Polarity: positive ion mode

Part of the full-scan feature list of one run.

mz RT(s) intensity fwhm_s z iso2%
1579.468 386 3.4e1 4 - -
281.226 386 2.1e1 3 - -
807.205 386 2.0e1 4 - -
556.157 386 3.9e1 3 - -
255.213 386 3.1e1 4 - -
111.521 386 1.2e1 4 - -
177.059 387 2.6e1 3 - -
100.508 387 1.1e1 3 - -
269.137 388 2.9e1 4 - -
112.018 389 2.8e1 5 - -
269.143 389 2.6e1 4 - -
729.206 389 4.0e1 3 - -
154.994 389 1.8e1 3 - -
158.002 390 1.7e1 10 - -
111.982 391 2.1e1 3 - -
139.992 391 1.5e1 9 - -
145.927 392 1.5e1 3 - -
159.966 392 1.5e1 7 - -
111.986 393 2.4e1 7 - -
115.967 396 1.9e1 9 - -
112.015 396 3.0e1 5 - -
154.991 397 2.3e1 9 - -
110.018 397 2.1e1 50 - -
241.885 397 1.1e1 12 - -
549.301 398 2.7e1 3 - -
169.981 398 2.2e1 3 - -
315.233 398 3.1e1 2 - -
271.204 398 2.0e1 4 - -
769.371 398 1.6e1 5 - -
171.997 399 1.6e1 4 - -
159.960 399 1.4e1 5 - -
139.987 400 1.4e1 7 - -
143.962 400 1.2e1 5 - -
169.979 401 2.0e1 4 - -
117.964 401 1.1e1 4 - -
111.983 402 2.6e1 5 - -
100.509 402 1.6e1 21 - -
141.961 403 4.9e1 47 - -
111.986 404 2.8e1 6 - -
110.021 404 2.0e1 5 - -
171.995 405 1.4e1 4 - -
115.963 406 1.7e1 4 - -
169.976 406 1.6e1 3 - -
843.241 406 1.3e1 4 - -
111.983 406 2.2e1 9 - -
803.239 406 1.1e1 3 - -
111.518 407 1.7e1 6 - -
186.959 408 4.7e1 38 - -
112.015 409 3.3e1 11 - -
159.965 410 1.8e1 7 - -
285.176 410 1.2e1 4 - -
171.993 411 1.7e1 5 - -
184.987 411 1.2e1 11 - -
182.983 412 1.2e1 7 - -
139.992 414 1.5e1 4 - -
117.938 414 1.1e1 5 - -
169.980 415 2.7e1 9 - -
114.970 418 1.5e1 6 - -
115.966 419 1.9e1 25 - -
154.992 419 1.9e1 8 - -
156.962 419 1.2e1 3 - -
186.961 420 4.3e1 5 - -
171.994 420 1.5e1 6 - -
600.320 421 2.2e1 3 - -
557.171 422 2.8e1 4 - -
100.508 422 2.0e1 7 - -
159.968 422 1.7e1 5 - -
497.148 423 3.4e1 5 - -
139.995 423 1.4e1 5 - -
139.991 423 1.5e1 5 - -
186.957 425 5.0e1 18 - -
330.072 425 2.0e1 5 - -
169.982 425 1.7e1 6 - -
143.963 426 1.1e1 5 - -
154.998 426 1.9e1 4 - -
549.146 427 2.8e1 3 - -
549.136 428 2.6e1 5 - -
111.983 428 2.6e1 16 - -
114.973 428 1.3e1 3 - -
135.118 428 1.5e1 5 - -
139.991 429 1.7e1 3 - -
362.137 429 1.1e1 5 - -
681.411 429 2.0e1 3 - -
909.291 429 1.3e1 5 - -
257.194 430 4.7e1 5 - -
177.131 430 3.2e1 3 - -
387.157 430 2.7e1 4 - -
366.141 430 1.5e1 4 - -
764.274 430 1.5e1 3 - -
1092.485 430 1.2e1 5 - -
307.089 430 4.8e1 6 - -
715.371 430 3.5e1 4 - -
505.350 430 2.9e1 3 - -
235.170 430 2.8e1 6 - -
487.345 430 1.6e1 4 - -
301.069 430 1.2e1 4 - -
267.065 431 3.2e1 4 - -
346.264 431 2.1e1 5 - -
133.104 431 1.8e1 4 - -
621.444 431 1.6e1 2 - -
732.347 431 1.1e1 5 - -
424.147 431 1.4e1 4 - -
241.886 432 1.2e1 4 - -
315.236 434 1.7e1 2 - -
676.234 434 1.3e1 4 - -
297.222 434 2.6e1 6 - -
603.274 434 2.3e1 2 - -
156.965 434 1.4e1 5 - -
675.241 435 2.5e1 5 - -
661.297 435 1.8e1 4 - -
598.312 435 1.4e1 6 - -
145.930 435 1.3e1 6 - -
156.971 437 2.3e1 8 - -
112.959 438 1.8e1 9 - -
171.992 438 1.5e1 8 - -
159.968 439 2.2e1 8 - -
186.957 440 4.2e1 7 - -
157.999 440 1.4e1 7 - -
141.962 440 5.1e1 27 - -
169.980 441 1.9e1 12 - -
114.973 441 1.3e1 6 - -
186.961 443 5.1e1 5 - -
111.984 443 3.6e1 12 - -
145.935 444 1.5e1 10 - -
111.522 444 1.3e1 8 - -
112.958 444 1.2e1 5 - -
171.995 444 1.5e1 11 - -
401.178 445 2.6e1 5 - -
139.990 445 1.9e1 10 - -
432.111 445 1.3e1 4 - -
186.957 446 4.6e1 6 - -
111.519 446 1.2e1 17 - -
100.509 451 1.4e1 8 - -
165.130 451 5.3e1 6 - -
169.976 452 1.6e1 4 - -
323.081 452 4.4e1 5 - -
186.962 452 4.1e1 5 - -
147.118 452 3.6e1 5 - -
283.065 452 2.1e1 4 - -
154.992 452 1.9e1 7 - -
211.140 453 1.2e1 4 - -
362.294 454 4.1e1 7 - -
489.363 455 1.8e1 4 - -
885.230 455 1.7e1 2 - -
179.149 455 1.4e1 5 - -
121.102 455 1.4e1 6 - -
615.307 455 1.4e1 5 - -
768.319 455 1.1e1 5 - -
278.222 455 5.7e1 3 - -
159.119 455 4.6e1 5 - -
719.413 455 4.1e1 3 - -
376.307 455 3.6e1 6 - -
712.395 455 2.3e1 4 - -
389.161 455 2.3e1 6 - -
696.395 455 1.7e1 2 - -
521.315 455 1.3e1 3 - -
313.243 455 1.3e1 5 - -
683.472 456 5.2e1 6 - -
177.130 456 4.8e1 6 1 -
507.370 456 3.3e1 5 - -
167.144 456 2.1e1 12 - -
301.258 456 2.0e1 4 - -
713.408 456 1.9e1 4 - -
596.302 456 1.9e1 4 - -
151.115 456 1.7e1 5 - -
851.554 456 1.3e1 3 - -
1098.560 456 1.1e1 4 - -
736.374 456 2.3e1 4 - -
481.318 456 2.0e1 4 - -
426.180 456 1.7e1 6 - -
267.067 457 3.7e1 7 - -
377.313 457 1.3e1 4 - -
186.958 458 4.0e1 10 - -
111.984 458 2.2e1 11 - -
768.319 458 1.1e1 5 - -
427.189 459 1.3e1 6 - -
133.103 462 3.5e1 7 - -
268.082 462 3.1e1 3 - -
487.237 462 3.1e1 5 - -
480.240 462 2.4e1 5 - -
137.131 462 4.1e1 6 - -
273.085 462 4.1e1 5 - -
119.089 462 3.5e1 5 - -
749.307 462 3.4e1 5 - -
135.119 462 3.4e1 8 - -
452.218 462 2.8e1 4 - -
536.155 462 1.5e1 4 - -
236.066 462 1.4e1 3 - -
119.085 463 3.5e1 5 - -
536.145 463 2.3e1 6 - -
158.007 463 1.4e1 5 - -
105.071 463 2.9e1 4 - -
504.222 463 2.4e1 3 - -
280.098 463 2.4e1 8 - -
186.959 465 3.6e1 2 - -
154.992 465 1.5e1 9 - -
139.991 467 1.7e1 8 - -
143.961 467 1.6e1 6 - -
171.996 467 1.3e1 4 - -
186.962 468 4.6e1 6 - -
145.943 469 1.4e1 3 - -
112.956 470 1.2e1 2 - -
111.987 471 2.6e1 9 - -
145.936 472 1.2e1 3 - -
115.967 473 2.0e1 14 - -
112.519 473 1.1e1 13 - -
257.232 474 4.2e1 4 - -
602.348 474 1.8e1 4 - -
283.242 475 3.6e1 6 - -
513.285 475 2.6e1 2 - -
171.993 475 1.5e1 14 - -
111.983 476 2.9e1 3 - -
505.278 476 2.3e1 7 - -
680.273 476 1.6e1 5 - -
487.298 476 2.0e1 5 - -
679.267 476 1.5e1 8 - -
113.017 476 1.3e1 4 - -
299.241 477 3.6e1 3 - -
636.238 477 3.0e1 3 - -
547.289 477 2.7e1 8 - -
565.293 478 1.7e1 6 - -
511.268 478 1.1e1 5 - -
141.961 478 4.8e1 10 - -
637.232 478 2.1e1 3 - -
565.309 478 1.6e1 4 - -
682.271 478 1.6e1 4 - -
156.976 479 1.4e1 3 - -
680.261 479 1.1e1 4 - -
159.968 480 1.5e1 4 - -
301.250 481 4.3e1 5 - -
186.955 481 3.8e1 7 - -
485.291 481 1.2e1 6 - -
112.962 481 1.1e1 4 - -
158.007 482 1.7e1 5 - -
159.964 482 1.4e1 6 - -
283.244 482 1.3e1 3 - -
117.960 483 1.1e1 4 - -
241.887 483 1.2e1 4 - -
184.988 484 1.6e1 9 - -
258.882 484 1.2e1 3 - -
111.518 485 1.2e1 4 - -
186.959 486 5.4e1 21 - -
117.965 487 1.1e1 9 - -
156.973 488 1.5e1 6 - -
100.509 489 1.9e1 53 - -
111.984 490 2.8e1 24 - -
112.961 490 1.7e1 3 - -
145.931 490 1.7e1 5 - -
111.988 491 2.8e1 8 - -
128.955 492 5.5e1 5 - -
115.967 492 2.0e1 9 - -
159.966 492 1.8e1 6 - -
171.994 492 1.5e1 3 - -
169.978 495 1.8e1 7 - -
117.960 495 1.1e1 5 - -
115.964 495 2.0e1 4 - -
154.992 496 1.9e1 16 - -
111.521 496 1.2e1 2 - -
139.990 497 2.1e1 4 - -
169.979 498 1.9e1 4 - -
115.968 498 1.7e1 3 - -
130.010 499 1.3e1 6 - -
186.956 501 4.5e1 4 - -
141.963 501 5.5e1 27 - -
241.887 501 1.7e1 13 - -
111.520 501 1.2e1 3 - -
156.972 502 1.5e1 7 - -
159.964 502 1.2e1 3 - -
139.993 503 1.6e1 4 - -
182.976 504 2.1e1 5 - -
111.987 504 1.9e1 8 - -
171.994 504 1.4e1 6 - -
299.238 506 1.3e1 4 - -
113.014 507 1.5e1 3 - -
117.961 507 1.4e1 4 - -
186.960 508 4.4e1 11 - -
169.977 509 1.9e1 9 - -
157.999 509 1.1e1 3 - -
112.961 510 2.5e1 9 - -
111.519 510 1.4e1 10 - -
115.966 510 2.0e1 14 - -
265.107 511 3.0e1 4 - -
143.960 512 1.7e1 7 - -
497.313 512 1.3e1 4 - -
111.522 512 1.2e1 6 - -
169.982 513 1.5e1 4 - -
139.993 514 1.7e1 8 - -
141.959 515 4.6e1 7 - -
184.985 515 1.5e1 4 - -
117.936 515 1.1e1 10 - -
114.970 515 1.1e1 15 - -
159.968 518 1.5e1 6 - -
145.929 521 1.2e1 3 - -
241.884 522 1.9e1 5 - -
182.986 522 1.2e1 6 - -
169.977 523 2.5e1 8 - -
111.519 523 1.6e1 11 - -
184.983 523 1.2e1 5 - -
186.956 524 4.0e1 6 - -
241.888 527 1.9e1 8 - -
139.990 527 2.7e1 14 - -
230.248 527 1.1e1 5 - -
112.960 528 1.9e1 3 - -
186.959 529 5.3e1 17 - -
111.983 529 2.6e1 20 - -
169.978 530 2.3e1 8 - -
143.958 530 1.4e1 5 - -
158.003 530 1.2e1 3 - -
258.889 532 1.3e1 5 - -
275.203 533 1.6e1 5 - -
112.518 533 1.1e1 6 - -
141.960 534 4.7e1 30 - -
159.963 534 1.3e1 4 - -
154.995 536 2.0e1 13 - -
111.519 536 1.5e1 6 - -
158.009 537 1.1e1 5 - -
241.883 538 1.7e1 5 - -
110.019 539 3.3e1 12 - -
171.996 539 1.5e1 17 - -
111.522 540 1.6e1 10 - -
115.966 542 2.2e1 10 - -
154.992 542 2.0e1 3 - -
112.962 542 1.9e1 11 - -
113.013 544 1.2e1 4 - -
171.993 544 1.3e1 6 - -
267.125 545 5.6e1 5 1 -
425.137 545 2.7e1 10 - -
826.260 545 1.5e1 3 - -
147.069 545 1.3e1 4 - -
790.372 546 4.2e1 4 - -
281.106 546 3.4e1 6 - -
405.204 546 2.7e1 3 - -
488.259 546 2.2e1 6 - -
486.105 546 3.5e1 5 - -
169.976 546 1.4e1 4 - -
321.045 546 1.4e1 4 - -
369.176 547 2.8e1 7 - -
281.098 547 2.3e1 2 - -
159.967 549 1.4e1 17 - -
114.971 549 1.2e1 7 - -
434.249 549 1.5e1 4 - -
128.955 551 5.2e1 8 - -
267.121 552 2.5e1 4 - -
171.996 552 1.5e1 3 - -
410.171 553 3.9e1 7 - -
169.977 553 1.6e1 5 - -
117.959 554 1.3e1 3 - -
169.982 555 1.7e1 4 - -
184.987 555 1.6e1 5 - -
184.993 557 1.6e1 14 - -
141.963 557 5.1e1 16 - -
111.984 558 2.5e1 16 - -
139.990 558 2.3e1 7 - -
114.970 559 1.2e1 4 - -
182.986 560 1.7e1 5 - -
115.964 560 2.0e1 13 - -
169.980 561 1.7e1 9 - -
139.993 561 2.1e1 6 - -
110.020 562 2.1e1 6 - -
157.999 563 1.7e1 4 - -
236.946 564 1.1e1 7 - -
186.959 565 4.8e1 14 - -
154.994 566 2.4e1 9 - -
115.965 567 1.9e1 4 - -
143.962 567 1.9e1 5 - -
112.958 567 1.9e1 6 - -
111.519 568 1.6e1 10 - -
159.965 570 1.6e1 10 - -
158.004 571 1.5e1 6 - -
241.887 572 2.0e1 12 - -
143.960 572 1.8e1 13 - -
113.015 572 1.7e1 6 - -
169.981 573 1.5e1 4 - -
100.508 574 3.0e1 33 - -
115.967 574 2.8e1 6 - -
112.516 574 1.3e1 10 - -
184.983 576 2.4e1 3 - -
186.963 577 4.1e1 6 - -
111.989 577 1.7e1 6 - -
241.887 579 1.8e1 4 - -
186.960 579 3.9e1 6 - -
154.991 580 1.5e1 6 - -
139.990 580 2.7e1 22 - -
159.965 580 1.5e1 6 - -
333.211 581 1.6e1 5 - -
117.963 582 1.5e1 9 - -
110.018 582 3.2e1 22 - -
169.981 582 1.7e1 7 - -
140.994 582 1.3e1 7 - -
115.966 583 2.2e1 13 - -
184.987 584 1.8e1 5 - -
186.957 584 3.8e1 4 - -
113.017 584 1.3e1 4 - -
112.957 584 1.3e1 6 - -
130.013 584 1.1e1 5 - -
169.976 587 1.6e1 11 - -
184.983 588 1.6e1 4 - -
141.964 588 4.4e1 4 - -
111.985 589 1.9e1 9 - -
117.961 590 1.3e1 4 - -
